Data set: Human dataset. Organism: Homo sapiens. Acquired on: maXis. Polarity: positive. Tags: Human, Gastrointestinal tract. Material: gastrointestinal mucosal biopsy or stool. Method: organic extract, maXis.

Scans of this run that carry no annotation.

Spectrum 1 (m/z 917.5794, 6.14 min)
• 155.0065 — 54
• 198.0476 — 32
• 216.0582 — 50
• 265.2471 — 28
• 266.2779 — 144
• 284.2885 — 87
• 308.2863 — 66
• 339.2823 — 999
• 340.2850 — 183
• 419.2455 — 54
• 420.2779 — 75
• 438.2882 — 528
• 439.2917 — 105
• 462.2874 — 188
• 463.2903 — 58
• 480.2984 — 840
• 481.3014 — 193
• 482.3025 — 41

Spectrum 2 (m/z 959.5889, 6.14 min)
• 104.1042 — 40
• 155.0065 — 32
• 184.0690 — 102
• 198.0475 — 20
• 216.0580 — 61
• 265.2457 — 27
• 308.2874 — 58
• 339.2819 — 924
• 340.2846 — 180
• 341.2878 — 28
• 419.2462 — 73
• 462.2872 — 234
• 463.2910 — 70
• 480.2986 — 999
• 481.3010 — 218
• 482.3052 — 41
• 522.3442 — 356
• 523.3466 — 92

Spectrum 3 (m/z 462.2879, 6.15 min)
• 145.9921 — 94
• 146.0159 — 86
• 155.0049 — 87
• 176.9872 — 757
• 261.2246 — 98
• 266.2744 — 149
• 268.8827 — 124
• 308.2223 — 80
• 308.2869 — 91
• 337.2576 — 120
• 348.9439 — 125
• 365.0285 — 90
• 399.2187 — 227
• 417.2270 — 999
• 418.2315 — 356
• 419.2345 — 159
• 438.1808 — 91
• 460.2647 — 202

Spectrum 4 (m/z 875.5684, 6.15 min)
• 98.9824 — 14
• 111.1122 — 18
• 142.0201 — 14
• 155.0063 — 52
• 198.0472 — 22
• 266.2779 — 325
• 267.2792 — 90
• 284.2885 — 140
• 285.2897 — 53
• 364.2505 — 36
• 365.2541 — 17
• 395.2474 — 29
• 420.2766 — 128
• 421.2813 — 52
• 422.2782 — 18
• 438.2877 — 999
• 439.2894 — 198
• 440.2941 — 31

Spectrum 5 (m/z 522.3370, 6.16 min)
• 104.1029 — 302
• 105.1054 — 15
• 124.9947 — 116
• 166.0553 — 37
• 184.0673 — 999
• 185.0687 — 100
• 186.0696 — 20
• 258.0991 — 47
• 339.2748 — 67
• 340.2780 — 14
• 504.3233 — 69
• 505.3257 — 19
• 522.3351 — 260

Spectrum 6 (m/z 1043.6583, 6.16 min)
• 104.1025 — 89
• 184.0655 — 197
• 185.0676 — 11
• 504.3220 — 39
• 505.3266 — 10
• 522.3344 — 999
• 523.3365 — 225
• 524.3383 — 43
• 536.3464 — 14
• 625.4270 — 13
• 1043.6594 — 116

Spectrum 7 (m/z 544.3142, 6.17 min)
• 104.1023 — 239
• 105.1049 — 17
• 146.9750 — 195
• 176.9838 — 13
• 180.9482 — 12
• 184.0645 — 35
• 339.2050 — 12
• 339.2740 — 188
• 340.2772 — 35
• 361.2565 — 15
• 441.2171 — 20
• 475.1905 — 18
• 485.2433 — 999
• 486.2462 — 238
• 487.2490 — 54
• 504.3222 — 25
• 505.3281 — 10
• 544.3138 — 119

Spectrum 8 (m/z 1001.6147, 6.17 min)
• 104.1024 — 123
• 184.0657 — 198
• 185.0685 — 10
• 480.3243 — 279
• 481.3275 — 52
• 482.3334 — 17
• 504.3220 — 54
• 505.3269 — 11
• 522.3334 — 999
• 523.3362 — 266
• 524.3392 — 36

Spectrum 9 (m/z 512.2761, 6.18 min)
• 98.9811 — 59
• 104.0999 — 36
• 124.9925 — 108
• 125.0146 — 42
• 155.0029 — 121
• 156.0075 — 35
• 173.0121 — 103
• 184.0653 — 651
• 185.0690 — 65
• 235.2297 — 47
• 253.2426 — 74
• 294.2640 — 37
• 327.2748 — 999
• 328.2787 — 175
• 329.2792 — 68
• 339.2763 — 33
• 340.2693 — 134
• 407.2390 — 48

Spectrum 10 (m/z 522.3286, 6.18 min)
• 98.9779 — 16
• 104.1016 — 483
• 105.1033 — 47
• 124.9927 — 246
• 163.0053 — 17
• 166.0526 — 91
• 181.0145 — 11
• 184.0653 — 999
• 185.0655 — 222
• 186.0660 — 37
• 199.0240 — 16
• 258.0945 — 112
• 339.2691 — 154
• 340.2722 — 34
• 445.2443 — 22
• 504.3143 — 195
• 505.3173 — 43
• 522.3262 — 342

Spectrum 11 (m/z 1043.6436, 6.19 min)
• 104.1008 — 201
• 105.1038 — 12
• 184.0629 — 363
• 185.0649 — 21
• 258.0936 — 15
• 504.3139 — 95
• 505.3167 — 25
• 522.3271 — 999
• 523.0742 — 21
• 523.3278 — 543
• 524.3296 — 77
• 536.3374 — 26
• 625.4166 — 22
• 1043.6421 — 240

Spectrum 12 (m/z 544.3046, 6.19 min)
• 104.1006 — 248
• 105.1033 — 20
• 146.9726 — 177
• 184.0610 — 31
• 240.0851 — 12
• 339.1994 — 12
• 339.2686 — 189
• 340.2713 — 38
• 361.2501 — 14
• 441.2079 — 24
• 475.1823 — 22
• 485.2349 — 999
• 486.2370 — 202
• 487.2392 — 43
• 504.3131 — 29
• 505.3172 — 13
• 512.2625 — 15
• 544.3039 — 157
